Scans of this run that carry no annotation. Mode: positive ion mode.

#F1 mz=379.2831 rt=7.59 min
{"mass_to_charge": [91.9797, 125.0203, 143.0848, 158.9643, 177.1253, 179.0842, 189.0985, 241.1821, 242.9229, 245.0359, 275.1267, 303.2469, 333.3154, 334.1597, 377.1068, 377.1700, 377.2217, 377.2615, 377.2939, 379.2797], "rel_int": [60, 60, 48, 43, 58, 73, 86, 50, 63, 40, 55, 50, 63, 75, 55, 75, 40, 53, 43, 999]}

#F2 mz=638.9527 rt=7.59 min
{"mass_to_charge": [88.0497, 117.0896, 164.9265, 165.0728, 175.1219, 184.8898, 215.1424, 244.1564, 255.1555, 273.1826, 302.2110, 326.2044, 327.1878, 331.2063, 400.2854, 432.9910, 622.5219, 630.4614, 630.9697, 631.0035, 635.5243, 636.8867], "rel_int": [841, 920, 710, 683, 631, 683, 973, 736, 762, 841, 999, 683, 762, 762, 710, 946, 710, 710, 683, 657, 683, 999]}

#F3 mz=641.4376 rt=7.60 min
{"mass_to_charge": [98.0646, 117.0928, 125.0231, 131.0718, 175.1333, 186.1194, 215.1418, 216.9245, 217.1078, 244.1642, 271.1472, 302.2086, 331.2243, 504.0787, 611.3762, 634.1552, 634.4695, 637.6599, 638.9614, 639.4161, 639.4604, 641.4346], "rel_int": [18, 15, 15, 15, 20, 19, 13, 18, 17, 23, 18, 22, 17, 13, 15, 14, 18, 16, 38, 26, 31, 999]}

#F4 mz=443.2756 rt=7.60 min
{"mass_to_charge": [83.0108, 83.0506, 128.9530, 191.1088, 231.1736, 244.8637, 259.1041, 285.0130, 287.1043, 306.8996, 312.2550, 368.2993, 379.2795, 383.2570, 387.2423, 416.2545, 425.3619, 427.3119, 427.3438, 441.2030, 441.3303, 443.2757], "rel_int": [60, 53, 108, 40, 55, 50, 45, 48, 50, 73, 70, 48, 45, 53, 50, 58, 50, 68, 63, 50, 146, 999]}

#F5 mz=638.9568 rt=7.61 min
{"mass_to_charge": [117.0904, 119.0954, 175.1365, 244.1652, 255.1568, 255.1804, 302.1925, 305.1639, 307.8894, 322.8860, 338.1095, 353.0824, 356.8862, 365.1347, 366.3468, 422.3446, 442.8615, 447.2314, 448.8069, 524.8415, 564.4067, 630.9500], "rel_int": [867, 382, 661, 999, 367, 382, 441, 367, 441, 529, 367, 367, 543, 793, 543, 382, 397, 397, 382, 397, 485, 500]}

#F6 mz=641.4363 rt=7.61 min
{"mass_to_charge": [81.0298, 101.0955, 117.0840, 175.1325, 182.9682, 186.1257, 186.9109, 215.1431, 233.1829, 244.1692, 273.1847, 293.2021, 302.7163, 364.8276, 365.0060, 365.1612, 574.7835, 638.6080, 638.9540, 639.4166, 639.4540, 641.4373], "rel_int": [19, 17, 15, 13, 13, 23, 26, 43, 13, 12, 12, 17, 14, 12, 12, 15, 13, 16, 27, 32, 26, 999]}

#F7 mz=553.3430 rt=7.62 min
{"mass_to_charge": [87.0443, 164.9177, 200.1222, 215.1423, 217.1094, 226.9496, 261.1747, 270.2784, 285.1927, 349.1796, 352.9106, 354.8567, 361.2300, 402.2821, 440.9458, 495.7869, 530.3339, 550.3198, 550.6255, 550.8678, 551.3720, 551.6310], "rel_int": [999, 277, 416, 291, 291, 791, 430, 347, 305, 361, 388, 361, 374, 319, 388, 513, 680, 333, 874, 305, 777, 652]}

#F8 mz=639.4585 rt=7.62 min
{"mass_to_charge": [164.9284, 175.1352, 207.9981, 215.1418, 217.1111, 226.9073, 229.0766, 232.1276, 233.1820, 243.9284, 244.1640, 256.2439, 291.2114, 342.1935, 376.1400, 429.3035, 502.9350, 572.3617, 601.4064, 605.4037, 611.4406, 637.4119], "rel_int": [772, 318, 329, 988, 420, 307, 318, 363, 409, 397, 783, 307, 318, 363, 340, 329, 318, 397, 409, 386, 340, 999]}

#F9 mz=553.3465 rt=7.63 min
{"mass_to_charge": [87.0463, 129.0925, 155.0657, 181.0630, 200.1255, 203.1292, 229.1377, 242.2790, 264.8486, 292.9973, 384.2013, 421.0504, 422.3123, 447.2030, 492.1702, 518.8355, 530.3451, 550.5245, 550.6276, 551.3137, 551.4081, 553.3502], "rel_int": [99, 21, 21, 25, 21, 22, 58, 25, 21, 26, 28, 27, 22, 30, 25, 23, 91, 30, 94, 27, 27, 999]}

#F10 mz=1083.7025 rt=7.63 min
{"mass_to_charge": [87.0443, 123.1179, 158.9592, 184.0743, 298.9246, 320.8729, 327.2283, 337.1976, 374.9093, 504.2233, 571.1202, 658.8767, 736.9583, 792.1749, 1037.5907, 1037.7000, 1038.6976, 1063.1196, 1079.6886, 1079.7791, 1080.7125, 1083.7058], "rel_int": [74, 32, 38, 31, 31, 28, 56, 31, 45, 28, 34, 40, 41, 28, 34, 62, 55, 37, 34, 105, 38, 999]}

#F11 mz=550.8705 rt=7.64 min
{"mass_to_charge": [87.0418, 133.0866, 182.8909, 184.0683, 188.1448, 200.1198, 217.0764, 229.1435, 258.1620, 287.1840, 305.2116, 309.2734, 316.7085, 422.2809, 495.8049, 530.3473, 530.8489, 547.5345, 549.3351], "rel_int": [999, 312, 406, 390, 344, 390, 422, 375, 484, 422, 609, 375, 390, 390, 390, 328, 609, 500, 406]}

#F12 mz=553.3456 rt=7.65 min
{"mass_to_charge": [87.0420, 193.1053, 200.1181, 217.1086, 229.1438, 233.1838, 234.9161, 239.1247, 265.0247, 284.9113, 429.2859, 495.3801, 530.3263, 530.8401, 532.5680, 550.4303, 550.6278, 550.8621, 551.3229, 551.3934, 551.6365, 553.3472], "rel_int": [81, 26, 69, 28, 81, 33, 26, 34, 29, 29, 40, 31, 33, 77, 30, 31, 101, 73, 39, 31, 55, 999]}

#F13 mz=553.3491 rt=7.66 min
{"mass_to_charge": [81.0317, 121.0622, 157.0769, 193.1753, 266.8816, 315.2821, 351.1085, 352.9037, 371.1945, 417.2350, 434.7956, 445.3117, 495.1391, 495.2583, 501.3307, 520.4162, 550.3961, 550.6326, 550.8671, 551.3500, 551.3756, 553.3483], "rel_int": [43, 49, 49, 49, 37, 32, 32, 32, 49, 41, 35, 32, 40, 32, 48, 38, 34, 126, 37, 69, 95, 999]}

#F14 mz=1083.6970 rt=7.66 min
{"mass_to_charge": [158.9637, 186.9146, 221.0493, 226.9511, 254.8800, 261.1757, 371.1564, 416.2525, 434.8974, 438.1835, 478.3152, 514.7219, 540.8514, 548.8257, 805.5507, 849.4957, 918.5504, 1038.7124, 1079.7275, 1080.7598, 1081.1963, 1083.7062], "rel_int": [71, 58, 46, 139, 46, 52, 47, 54, 47, 59, 47, 75, 49, 52, 51, 46, 75, 46, 58, 66, 66, 999]}

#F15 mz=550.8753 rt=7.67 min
{"mass_to_charge": [87.0446, 117.0708, 183.0606, 184.8879, 186.9025, 197.9577, 200.1241, 203.1270, 238.1197, 254.0157, 284.8144, 310.3174, 365.1163, 371.2416, 399.3169, 437.1221, 458.9177, 518.3600, 529.7142, 530.3521, 537.3500, 549.3679], "rel_int": [999, 347, 291, 791, 389, 305, 541, 416, 333, 305, 319, 361, 374, 416, 361, 389, 500, 347, 305, 361, 389, 610]}

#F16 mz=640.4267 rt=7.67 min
{"mass_to_charge": [117.0910, 118.0962, 186.1173, 226.9656, 233.1792, 259.1665, 265.2104, 273.1838, 280.2445, 285.2783, 308.7682, 337.1086, 419.2296, 433.9527, 437.1800, 444.8615, 445.2768, 507.3090, 558.8517, 573.8233, 637.3976, 637.9027], "rel_int": [662, 392, 715, 999, 364, 351, 513, 621, 405, 351, 513, 580, 405, 351, 378, 472, 392, 351, 445, 526, 351, 378]}

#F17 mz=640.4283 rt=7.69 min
{"mass_to_charge": [89.0594, 90.9768, 175.1320, 177.1281, 186.9092, 210.1199, 213.0308, 222.1507, 226.9505, 242.7733, 244.1598, 261.1109, 302.2236, 325.2151, 344.1857, 545.3998, 572.4113, 636.9109, 637.3912, 637.4517, 638.3911, 640.4255], "rel_int": [216, 153, 194, 135, 117, 135, 149, 122, 112, 149, 117, 122, 189, 108, 140, 166, 117, 166, 126, 117, 117, 999]}

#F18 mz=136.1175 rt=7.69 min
{"mass_to_charge": [120.0805, 121.0893, 123.0599], "rel_int": [202, 999, 252]}

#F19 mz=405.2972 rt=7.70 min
{"mass_to_charge": [94.0589, 123.0401, 125.1334, 187.2334, 248.8539, 250.9890, 267.0114, 268.0924, 269.8434, 328.8571, 329.2325, 336.9910, 337.1052, 361.1526, 385.3357, 387.1843, 389.3322, 395.2833, 403.2387, 405.2957], "rel_int": [16, 17, 16, 38, 20, 17, 18, 17, 29, 22, 21, 19, 107, 20, 26, 17, 17, 18, 24, 999]}

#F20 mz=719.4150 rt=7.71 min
{"mass_to_charge": [104.9483, 135.0025, 184.0635, 226.9483, 287.1840, 311.7167, 327.2222, 337.1038, 338.0099, 338.1090, 351.1882, 357.2792, 379.1785, 400.2595, 463.2218, 481.1604, 517.9404, 655.2780, 700.2832, 717.3758, 717.4479, 717.5142], "rel_int": [93, 69, 96, 78, 72, 90, 90, 999, 81, 388, 72, 78, 102, 96, 117, 87, 135, 105, 87, 72, 108, 223]}

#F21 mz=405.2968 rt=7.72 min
{"mass_to_charge": [115.9625, 122.0183, 159.1212, 162.1040, 185.1311, 204.1760, 221.1538, 243.9394, 250.9766, 283.2672, 307.3199, 326.1438, 335.1863, 337.1049, 338.0919, 347.3231, 360.3281, 365.2224, 388.3243, 403.2203, 405.2990], "rel_int": [48, 60, 63, 44, 58, 58, 46, 44, 51, 58, 53, 41, 48, 157, 39, 39, 58, 60, 48, 56, 999]}

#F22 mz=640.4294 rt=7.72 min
{"mass_to_charge": [186.1157, 199.1485, 232.1389, 234.9311, 243.9296, 267.0453, 283.1591, 283.2552, 305.1554, 322.8860, 337.1036, 345.0413, 389.2641, 430.2655, 463.2462, 526.8425, 564.7078, 594.3537, 599.1037, 609.3929, 638.8897, 640.4280], "rel_int": [173, 158, 138, 153, 138, 138, 158, 138, 163, 143, 194, 138, 163, 148, 138, 163, 163, 138, 138, 138, 153, 999]}

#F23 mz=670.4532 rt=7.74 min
{"mass_to_charge": [117.0851, 144.0762, 215.1322, 226.9549, 271.9584, 281.1531, 302.2012, 331.1953, 348.8053, 353.0974, 362.9227, 395.2145, 400.8859, 485.0258, 511.3315, 556.8201, 567.3713, 594.8561, 607.4127, 668.4222, 668.4742, 670.4570], "rel_int": [150, 165, 125, 130, 125, 130, 175, 150, 150, 155, 125, 135, 125, 125, 125, 155, 140, 155, 135, 150, 270, 999]}

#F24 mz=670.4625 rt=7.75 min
{"mass_to_charge": [128.9543, 130.0017, 226.9496, 244.1695, 249.9079, 273.1597, 286.1318, 292.2222, 362.9193, 365.1392, 430.9078, 511.3205, 558.1434, 602.2472, 666.7866, 667.4140, 667.4859, 667.9648, 668.0082, 668.4686, 668.9272, 670.4602], "rel_int": [72, 37, 55, 61, 35, 34, 33, 37, 59, 43, 37, 51, 46, 43, 42, 59, 40, 37, 52, 95, 37, 999]}

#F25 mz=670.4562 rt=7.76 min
{"mass_to_charge": [117.0887, 178.9742, 183.0580, 186.1246, 186.1750, 197.1084, 215.1444, 233.1707, 302.2182, 328.2448, 337.1053, 338.1049, 349.1868, 349.2538, 403.1891, 659.4728, 659.9648, 667.4512, 667.9852, 668.3839, 668.4792, 670.4594], "rel_int": [19, 18, 24, 30, 30, 19, 21, 19, 23, 20, 26, 51, 21, 18, 18, 26, 37, 50, 67, 23, 39, 999]}

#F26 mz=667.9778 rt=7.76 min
{"mass_to_charge": [115.0736, 117.0930, 175.1301, 187.0921, 189.0624, 207.0847, 215.1456, 233.1767, 255.1422, 273.1792, 296.8947, 301.2063, 313.1921, 337.1104, 338.1089, 435.1285, 532.3984, 651.2733, 663.1440, 664.4105, 664.4680, 666.4200], "rel_int": [466, 949, 999, 483, 583, 599, 549, 500, 500, 533, 633, 549, 766, 649, 782, 500, 516, 483, 533, 766, 583, 583]}

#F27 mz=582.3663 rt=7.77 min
{"mass_to_charge": [90.9746, 115.0727, 128.9453, 140.0681, 216.9210, 226.9520, 230.9873, 251.9341, 296.9981, 298.9396, 309.2794, 310.8365, 371.9334, 388.8599, 444.9346, 510.2428, 532.3787, 559.3634, 562.3870, 575.3860, 579.8940, 582.3676], "rel_int": [80, 151, 106, 77, 80, 148, 74, 96, 77, 93, 77, 112, 80, 103, 93, 77, 112, 222, 90, 116, 96, 999]}

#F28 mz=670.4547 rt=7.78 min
{"mass_to_charge": [117.0619, 117.0911, 175.1127, 176.1412, 186.1233, 226.9500, 233.1844, 273.1522, 273.1913, 286.2798, 302.2004, 396.9048, 408.1881, 619.6969, 630.9443, 659.4692, 662.8339, 663.1207, 667.4390, 667.9835, 668.4821, 670.4556], "rel_int": [19, 52, 17, 20, 27, 38, 21, 17, 17, 19, 30, 17, 26, 19, 20, 17, 18, 20, 28, 73, 52, 999]}

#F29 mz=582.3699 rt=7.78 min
{"mass_to_charge": [80.9481, 87.0443, 117.0900, 135.0008, 200.1246, 265.1028, 267.1594, 268.1679, 296.8034, 299.1441, 363.2696, 379.9277, 385.2176, 429.2448, 446.2782, 475.7634, 523.0095, 538.3477, 559.3601, 571.9707, 579.8873, 582.3655], "rel_int": [31, 120, 35, 34, 51, 38, 40, 45, 38, 35, 47, 40, 31, 44, 32, 53, 31, 36, 58, 45, 84, 999]}

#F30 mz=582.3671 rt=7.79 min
{"mass_to_charge": [81.0293, 87.0430, 140.9746, 149.1243, 185.8876, 200.1183, 201.1106, 221.1437, 286.8429, 292.3025, 379.9195, 469.8789, 488.2755, 546.1689, 559.3434, 560.5406, 560.8866, 568.2039, 573.9304, 579.8633, 580.3480, 582.3689], "rel_int": [34, 144, 24, 22, 26, 41, 27, 22, 25, 23, 23, 24, 23, 44, 25, 26, 25, 33, 26, 24, 25, 999]}

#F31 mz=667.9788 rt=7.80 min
{"mass_to_charge": [117.0902, 123.1177, 158.9731, 175.1356, 215.1395, 226.9499, 227.1674, 284.2669, 291.2352, 302.7029, 303.2141, 319.1980, 460.8697, 487.1740, 505.3349, 506.3432, 656.3445, 659.9724, 661.4521, 664.5878, 665.4632, 666.3976], "rel_int": [999, 301, 310, 689, 349, 582, 349, 339, 310, 310, 446, 310, 359, 349, 407, 291, 339, 960, 436, 378, 301, 339]}

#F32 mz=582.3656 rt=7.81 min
{"mass_to_charge": [82.9485, 87.0129, 87.0437, 117.0903, 157.1289, 187.1402, 200.1211, 201.1157, 258.1620, 287.1861, 316.0677, 353.1913, 378.8274, 406.7357, 531.8378, 560.2521, 560.3572, 568.1302, 579.3252, 579.8896, 580.3915, 582.3669], "rel_int": [25, 19, 117, 21, 25, 20, 67, 19, 25, 25, 25, 18, 21, 19, 19, 19, 19, 19, 21, 54, 45, 999]}

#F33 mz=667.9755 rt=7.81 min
{"mass_to_charge": [90.9770, 117.0939, 135.1068, 158.9609, 175.1369, 186.1239, 215.1534, 217.0806, 221.1152, 226.9504, 244.1635, 273.1888, 291.2268, 476.3371, 488.8467, 533.0426, 562.9892, 565.8403, 619.3746, 620.4664, 665.4311, 667.9769], "rel_int": [347, 789, 347, 263, 862, 536, 999, 315, 252, 431, 631, 505, 305, 263, 263, 337, 252, 326, 368, 484, 337, 421]}

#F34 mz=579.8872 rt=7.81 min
{"mass_to_charge": [81.0318, 87.0431, 125.0256, 132.9853, 190.9766, 203.1279, 227.9093, 229.1404, 249.9049, 276.1497, 308.8808, 316.2086, 332.8933, 337.1140, 387.2198, 537.3658, 545.8235, 557.3663, 560.3899, 576.3607, 577.3969, 577.8956], "rel_int": [255, 999, 189, 132, 158, 242, 119, 312, 136, 119, 128, 326, 119, 176, 132, 119, 132, 145, 172, 154, 154, 176]}

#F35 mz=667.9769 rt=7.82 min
{"mass_to_charge": [117.0897, 145.1231, 184.8880, 226.9410, 233.1718, 244.1717, 244.8547, 259.1064, 263.1615, 302.2097, 305.9398, 331.2360, 380.0323, 394.8737, 467.2067, 515.2697, 530.2812, 566.0161, 625.6943, 662.7346, 665.4639, 666.0525], "rel_int": [999, 472, 563, 491, 963, 545, 491, 472, 454, 545, 472, 472, 418, 454, 563, 418, 454, 472, 708, 436, 472, 454]}

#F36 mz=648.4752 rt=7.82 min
{"mass_to_charge": [117.0897, 118.0962, 158.9586, 168.0719, 175.1296, 200.9486, 234.0723, 252.8759, 310.8264, 337.1049, 365.1329, 401.7409, 402.3039, 429.3432, 447.8947, 484.7917, 506.3425, 547.4796, 581.4363, 645.4945, 645.9582, 646.4368], "rel_int": [233, 47, 63, 55, 194, 53, 55, 83, 49, 999, 93, 53, 45, 47, 91, 71, 51, 69, 49, 79, 95, 128]}

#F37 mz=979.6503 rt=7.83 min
{"mass_to_charge": [99.0791, 186.9140, 226.9558, 245.9951, 252.8781, 274.8851, 296.8614, 337.0804, 363.9426, 391.2075, 417.1319, 420.8889, 472.9036, 542.8570, 618.7197, 751.4576, 769.7892, 837.5493, 908.9345, 934.6432, 975.6821, 979.6552], "rel_int": [169, 80, 150, 99, 96, 89, 80, 93, 86, 77, 89, 105, 112, 83, 137, 99, 80, 83, 93, 99, 160, 999]}

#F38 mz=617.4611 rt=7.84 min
{"mass_to_charge": [175.1302, 184.8887, 194.0213, 200.1203, 204.9236, 226.9515, 233.1724, 244.1630, 285.9468, 337.1036, 338.1159, 428.3669, 446.9700, 455.3140, 458.8061, 596.0521, 614.3896, 615.3556, 615.4172, 615.4634, 615.5887, 617.4619], "rel_int": [85, 72, 78, 98, 150, 137, 69, 91, 72, 121, 91, 69, 75, 78, 91, 75, 91, 121, 88, 78, 304, 999]}

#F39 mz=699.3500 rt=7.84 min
{"mass_to_charge": [84.0842, 90.9726, 219.1697, 226.9497, 294.8683, 337.1013, 338.1104, 339.1036, 362.9237, 378.7468, 402.3513, 426.7599, 430.8993, 498.8559, 498.9012, 562.9270, 573.3958, 600.7768, 669.9338, 670.9608, 696.7858, 697.4760], "rel_int": [92, 115, 81, 445, 130, 999, 185, 87, 95, 75, 144, 90, 153, 127, 110, 95, 95, 78, 118, 95, 92, 153]}

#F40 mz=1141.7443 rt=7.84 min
{"mass_to_charge": [101.0991, 203.1276, 208.9441, 226.9493, 242.1127, 242.9300, 247.2054, 310.8333, 337.1015, 365.1291, 400.9030, 436.8289, 499.1566, 880.1094, 884.8619, 898.6642, 917.2908, 1095.7465, 1096.6971, 1108.6925, 1138.7882, 1141.7494], "rel_int": [81, 81, 75, 112, 81, 115, 81, 102, 166, 129, 119, 75, 88, 81, 85, 85, 78, 129, 85, 85, 78, 999]}

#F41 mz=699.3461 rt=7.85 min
{"mass_to_charge": [90.9771, 128.9561, 148.0045, 156.1031, 190.9195, 226.9556, 301.0594, 311.2935, 312.8791, 337.1049, 338.1058, 339.0702, 339.1073, 430.9090, 498.8131, 540.4507, 541.4554, 547.3545, 604.7344, 631.4009, 670.4609, 697.4618], "rel_int": [54, 58, 67, 106, 54, 80, 74, 58, 99, 999, 175, 56, 61, 108, 74, 56, 56, 54, 71, 61, 74, 95]}

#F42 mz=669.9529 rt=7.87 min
{"mass_to_charge": [81.0312, 115.0790, 186.1204, 226.9500, 254.9003, 337.1037, 353.0916, 358.9661, 375.1515, 389.2433, 453.3485, 468.9272, 478.0422, 604.3985, 620.2958, 621.4373, 659.9925, 667.2996, 667.9248, 667.9646, 668.4457, 669.9459], "rel_int": [90, 116, 109, 141, 98, 192, 174, 98, 138, 109, 127, 101, 101, 101, 109, 109, 138, 141, 112, 94, 145, 999]}

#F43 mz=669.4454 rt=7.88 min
{"mass_to_charge": [110.8935, 115.0738, 120.9904, 175.1296, 184.8926, 200.9526, 200.9810, 216.9177, 226.9472, 233.1647, 254.9039, 270.0822, 282.1960, 349.2565, 362.9276, 400.9040, 579.7905, 599.2599, 661.9584, 667.4304, 667.8661, 669.4471], "rel_int": [40, 47, 50, 63, 49, 71, 42, 59, 118, 43, 76, 56, 40, 43, 50, 43, 42, 42, 43, 45, 57, 999]}

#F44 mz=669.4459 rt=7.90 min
{"mass_to_charge": [117.0899, 121.1003, 143.1107, 160.9826, 226.9527, 256.9503, 270.9676, 302.7154, 326.9000, 353.0280, 365.1302, 479.2162, 479.3440, 533.0839, 536.8635, 553.4332, 573.3872, 583.0205, 624.7846, 658.4664, 666.6983, 669.4453], "rel_int": [61, 88, 88, 67, 187, 67, 102, 73, 70, 73, 158, 73, 96, 70, 91, 76, 67, 70, 67, 67, 105, 999]}

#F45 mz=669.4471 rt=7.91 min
{"mass_to_charge": [80.9465, 115.0776, 135.0037, 140.0639, 150.1233, 205.0419, 219.1685, 226.9495, 259.0520, 274.9570, 322.2057, 346.1751, 353.0773, 391.2574, 422.2564, 422.8886, 532.0809, 573.8582, 666.6251, 666.6729, 666.9833, 669.4488], "rel_int": [119, 102, 95, 85, 99, 89, 89, 184, 85, 92, 95, 92, 133, 85, 184, 92, 102, 116, 177, 95, 225, 999]}

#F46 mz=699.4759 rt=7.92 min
{"mass_to_charge": [157.0143, 158.9616, 184.8871, 214.1378, 216.9219, 226.9283, 226.9570, 285.7392, 337.1062, 338.1158, 385.2479, 386.2108, 430.9145, 441.2843, 497.8197, 500.7737, 536.8726, 613.4542, 696.4578, 697.4623, 697.9741, 699.4808], "rel_int": [76, 71, 153, 76, 163, 64, 302, 61, 300, 114, 66, 66, 165, 76, 64, 69, 76, 92, 79, 231, 145, 999]}

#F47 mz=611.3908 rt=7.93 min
{"mass_to_charge": [87.0427, 128.9555, 146.0969, 192.9309, 200.9620, 226.9460, 227.2260, 242.9437, 243.1110, 320.8618, 336.9301, 337.1215, 338.9362, 365.1391, 404.9123, 579.3514, 592.4653, 603.7297, 608.3934, 608.4935, 609.3386, 611.3890], "rel_int": [80, 76, 78, 73, 66, 59, 57, 52, 78, 92, 78, 61, 52, 54, 125, 57, 61, 85, 73, 64, 132, 999]}

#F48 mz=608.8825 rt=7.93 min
{"mass_to_charge": [81.0342, 87.0443, 142.9273, 200.9480, 202.9725, 216.9186, 257.1161, 267.1808, 283.2585, 316.2035, 320.8074, 337.1866, 421.3559, 421.8862, 453.2586, 520.9651, 540.8335, 594.9324, 596.8504, 599.7377, 600.8364, 605.3999], "rel_int": [341, 999, 278, 961, 253, 291, 379, 329, 379, 316, 303, 341, 417, 291, 329, 354, 266, 278, 329, 291, 266, 341]}

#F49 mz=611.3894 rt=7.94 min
{"mass_to_charge": [87.0417, 100.0805, 101.0970, 200.1192, 200.9503, 229.1219, 229.1451, 233.0892, 239.1310, 252.8759, 253.8829, 258.1571, 295.1525, 308.1552, 404.9219, 426.3611, 472.8987, 588.3840, 588.8893, 603.4177, 609.3961, 611.3878], "rel_int": [125, 37, 41, 60, 60, 35, 39, 33, 39, 41, 44, 41, 40, 39, 37, 42, 41, 68, 108, 36, 109, 999]}

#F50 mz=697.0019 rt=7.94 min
{"mass_to_charge": [175.1335, 184.8885, 186.8931, 215.1461, 226.9548, 233.1746, 244.1611, 290.8777, 291.2121, 301.1371, 337.1048, 340.2498, 354.8818, 358.9040, 389.2528, 402.2252, 412.8553, 420.8924, 505.3506, 515.2773, 542.9593, 695.4659], "rel_int": [276, 336, 215, 276, 508, 207, 293, 241, 233, 198, 999, 241, 293, 215, 241, 284, 250, 198, 353, 224, 233, 396]}

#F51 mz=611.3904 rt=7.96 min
{"mass_to_charge": [87.0448, 90.9744, 101.0615, 200.1196, 200.9505, 226.9473, 255.3029, 261.1723, 283.2652, 287.1831, 309.2756, 316.1994, 337.0997, 472.8799, 525.1764, 554.4225, 588.3792, 598.1525, 608.9082, 609.3419, 609.4134, 611.3887], "rel_int": [88, 19, 19, 35, 20, 21, 25, 19, 29, 21, 23, 20, 28, 22, 21, 19, 28, 21, 58, 40, 113, 999]}

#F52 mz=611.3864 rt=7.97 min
{"mass_to_charge": [87.0445, 99.0797, 145.0850, 184.8925, 200.1240, 203.1238, 221.1407, 229.1402, 258.1653, 336.9296, 418.2483, 456.8446, 464.7956, 572.6069, 587.4207, 588.3686, 608.1685, 608.8534, 608.9095, 609.4169, 609.6796, 611.3904], "rel_int": [137, 23, 16, 19, 18, 18, 19, 21, 23, 20, 18, 15, 15, 14, 15, 20, 20, 14, 72, 74, 15, 999]}

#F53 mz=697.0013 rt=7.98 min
{"mass_to_charge": [158.9642, 187.0019, 215.1375, 216.0965, 216.9274, 226.9523, 233.1745, 244.1458, 244.1704, 257.3012, 271.1806, 337.1017, 338.1052, 364.9001, 489.9179, 505.3412, 521.3574, 571.3738, 680.3228, 688.4948, 694.4844, 697.0071], "rel_int": [418, 390, 445, 381, 536, 318, 363, 272, 245, 272, 291, 999, 336, 291, 363, 254, 281, 281, 354, 327, 363, 772]}

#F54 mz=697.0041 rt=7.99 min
{"mass_to_charge": [90.9776, 117.0879, 176.1382, 215.1441, 233.1734, 330.0965, 337.1023, 338.1170, 342.7807, 365.1530, 400.2029, 424.0869, 429.2878, 486.3845, 488.3410, 561.3573, 583.4135, 610.8243, 648.0811, 688.9905, 694.4551, 697.0101], "rel_int": [352, 295, 371, 495, 476, 323, 676, 476, 323, 304, 314, 333, 361, 304, 438, 314, 304, 304, 390, 409, 323, 999]}

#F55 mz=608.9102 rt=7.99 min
{"mass_to_charge": [87.0426, 90.9781, 200.9523, 203.1317, 207.0256, 221.1332, 226.9618, 249.1697, 257.1538, 258.1636, 336.9207, 345.1075, 472.8979, 543.0699, 573.0363, 574.3975, 575.2538, 588.3843, 588.8834, 589.8937, 606.3998, 607.2786], "rel_int": [999, 353, 476, 461, 230, 230, 254, 292, 300, 669, 446, 369, 254, 300, 246, 223, 230, 561, 484, 230, 392, 230]}

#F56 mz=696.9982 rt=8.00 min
{"mass_to_charge": [97.0644, 99.0793, 175.1328, 218.9232, 226.9491, 245.0738, 331.2281, 337.1033, 337.1256, 338.1115, 389.2404, 447.8312, 492.3409, 563.3748, 563.9070, 607.1011, 657.1624, 688.4728, 689.4936, 696.9899], "rel_int": [340, 300, 729, 340, 380, 350, 340, 450, 460, 450, 280, 370, 350, 350, 310, 519, 270, 509, 430, 999]}

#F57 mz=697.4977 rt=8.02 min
{"mass_to_charge": [115.0760, 117.0887, 176.1339, 233.1850, 265.1300, 328.9330, 329.2017, 337.1059, 430.9090, 435.2390, 447.2949, 463.1018, 485.8211, 586.8105, 626.4407, 679.4380, 688.8265, 688.9412, 689.4537, 693.2380, 694.9887, 697.4955], "rel_int": [559, 346, 666, 466, 440, 346, 799, 999, 386, 413, 373, 453, 373, 373, 373, 440, 440, 440, 466, 493, 519, 773]}

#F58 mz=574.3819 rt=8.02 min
{"mass_to_charge": [87.0415, 109.1048, 158.9609, 184.8892, 200.9482, 204.1375, 207.1431, 214.9867, 226.9594, 307.1108, 313.1838, 346.8110, 373.2665, 378.7967, 406.7914, 411.3095, 427.2633, 437.2441, 458.8492, 507.1740, 572.3645, 574.3880], "rel_int": [189, 152, 116, 116, 137, 126, 147, 163, 142, 200, 137, 142, 147, 121, 137, 121, 142, 121, 168, 142, 126, 999]}

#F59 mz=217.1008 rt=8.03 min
{"mass_to_charge": [80.9477, 82.9456, 90.9737, 126.9731, 156.1357, 217.1020], "rel_int": [239, 48, 62, 62, 60, 999]}

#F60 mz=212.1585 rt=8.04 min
{"mass_to_charge": [81.0719, 113.8599, 130.0838, 131.0860, 144.0850, 149.0592, 156.0982, 164.9259], "rel_int": [79, 82, 999, 112, 109, 122, 73, 76]}

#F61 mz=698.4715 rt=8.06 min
{"mass_to_charge": [90.9758, 115.0771, 118.0939, 132.0078, 133.0833, 226.9487, 244.1576, 255.1640, 261.1445, 273.1822, 337.1114, 360.2527, 373.0894, 490.7985, 498.8937, 586.3439, 679.2866, 696.0078, 696.2740, 696.4186, 696.9282, 698.4653], "rel_int": [92, 71, 62, 110, 67, 241, 145, 62, 69, 62, 175, 62, 62, 78, 67, 69, 67, 119, 80, 78, 76, 999]}

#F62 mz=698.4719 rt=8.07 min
{"mass_to_charge": [115.0752, 157.1028, 184.8879, 191.1389, 204.9205, 215.1434, 226.9552, 258.1590, 337.0525, 337.0959, 338.1220, 349.1978, 389.7778, 422.8864, 566.5958, 662.0645, 691.3871, 695.8018, 695.9921, 696.4715, 696.8908, 698.4697], "rel_int": [57, 67, 54, 41, 39, 170, 138, 41, 41, 97, 51, 41, 43, 43, 44, 41, 44, 43, 57, 75, 47, 999]}

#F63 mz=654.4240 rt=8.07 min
{"mass_to_charge": [145.0796, 226.9466, 252.8766, 337.1040, 337.1503, 338.1093, 651.3652, 651.4302, 652.4500, 654.4276], "rel_int": [43, 43, 63, 999, 48, 208, 47, 46, 43, 275]}

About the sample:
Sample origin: Homo sapiens
MS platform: maXis
Material: feces
Title: Danone fermentation study
Accession: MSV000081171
